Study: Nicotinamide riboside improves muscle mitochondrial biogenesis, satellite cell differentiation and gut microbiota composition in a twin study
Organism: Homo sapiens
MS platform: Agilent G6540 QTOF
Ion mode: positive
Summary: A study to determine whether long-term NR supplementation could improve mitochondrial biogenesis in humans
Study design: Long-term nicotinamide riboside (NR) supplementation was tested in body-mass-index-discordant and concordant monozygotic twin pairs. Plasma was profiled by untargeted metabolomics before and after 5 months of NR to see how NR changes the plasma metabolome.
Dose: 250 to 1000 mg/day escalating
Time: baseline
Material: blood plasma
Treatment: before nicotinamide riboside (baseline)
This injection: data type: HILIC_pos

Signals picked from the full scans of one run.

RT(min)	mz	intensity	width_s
2.23	672.526	4.4e2	63
2.24	282.280	7.2e2	16
2.24	318.182	5.8e2	5
2.24	181.171	5.5e2	5
2.24	224.075	5.4e2	4
2.24	385.350	4.5e2	12
2.25	168.123	1.0e3	5
2.25	277.197	4.2e2	5
2.26	271.093	1.5e3	4
2.26	159.064	6.4e2	2
2.26	448.305	6.2e2	4
2.26	488.294	6.2e2	4
2.26	142.099	4.7e2	5
2.26	585.477	4.5e2	15
2.26	283.177	4.1e2	4
2.27	336.315	1.1e3	6
2.27	452.276	7.8e2	5
2.27	322.285	6.7e2	32
2.27	316.321	5.8e2	17
2.27	474.260	5.3e2	7
2.27	309.296	5.3e2	7
2.27	185.165	5.2e2	12
2.27	396.332	4.5e2	6
2.28	139.123	1.2e3	60
2.28	272.234	4.4e2	10
2.29	90.091	2.4e3	4
2.29	680.343	4.9e2	2
2.30	296.149	1.2e3	5
2.30	299.140	1.1e3	6
2.31	136.051	6.0e2	5
2.31	672.523	5.3e2	19
2.31	251.156	5.0e2	7
2.32	483.409	1.4e3	88
2.32	466.304	1.3e3	6
2.32	378.326	7.2e2	21
2.32	391.285	6.4e2	18
2.32	272.232	5.4e2	23
2.32	280.241	4.4e2	6
2.32	228.230	4.2e2	2
2.33	203.063	7.3e2	7
2.33	242.222	6.0e2	26
2.33	182.082	5.1e2	5
2.33	157.170	4.0e2	21
2.34	488.280	8.1e2	3
2.34	195.149	6.7e2	3
2.34	760.583	4.8e2	16
2.34	181.135	4.7e2	4
2.35	439.382	1.7e3	95
2.35	378.324	7.2e2	12
2.35	484.306	6.2e2	5
2.35	364.143	4.8e2	5
2.35	386.121	4.5e2	9
2.36	142.097	5.3e2	2
2.36	202.180	4.5e2	10
2.37	114.054	1.3e3	6
2.37	381.340	7.1e2	41
2.37	251.186	5.2e2	15
2.37	385.347	4.7e2	3
2.37	408.330	4.4e2	18
2.37	214.181	4.1e2	14
2.38	250.144	1.2e3	5
2.38	168.123	8.7e2	8
2.38	251.151	4.4e2	9
2.38	365.344	4.2e2	25
2.38	484.409	4.0e2	6
2.39	707.490	7.7e2	41
2.39	156.103	4.8e2	5
2.40	453.397	9.0e2	44
2.41	316.321	7.1e2	5
2.41	334.137	4.5e2	19
2.41	665.461	4.3e2	20
2.41	330.100	4.0e2	7
2.42	195.186	5.1e2	12
2.42	629.502	4.6e2	6
2.42	484.402	4.3e2	6
2.42	472.373	4.0e2	5
2.43	156.107	5.9e2	5
2.44	388.257	4.9e2	7
2.44	334.308	4.4e2	6
2.44	279.159	3.8e2	4
2.45	382.379	8.6e2	6
2.45	300.203	5.7e2	10
2.45	193.144	5.2e2	6
2.45	185.164	4.9e2	8
2.45	280.239	4.9e2	7
2.45	171.150	4.7e2	13
2.45	601.472	4.5e2	7
2.46	523.289	9.4e2	4
2.46	223.217	6.7e2	20
2.46	528.433	4.9e2	4
2.46	213.145	4.8e2	15
2.47	146.117	1.2e3	4
2.47	326.147	5.7e2	6
2.47	239.149	5.6e2	6
2.47	299.236	4.3e2	3
2.48	212.144	1.3e3	21
2.48	289.292	4.0e2	7
2.49	226.183	6.9e2	14
2.49	309.295	4.9e2	19
2.49	710.205	4.3e2	48
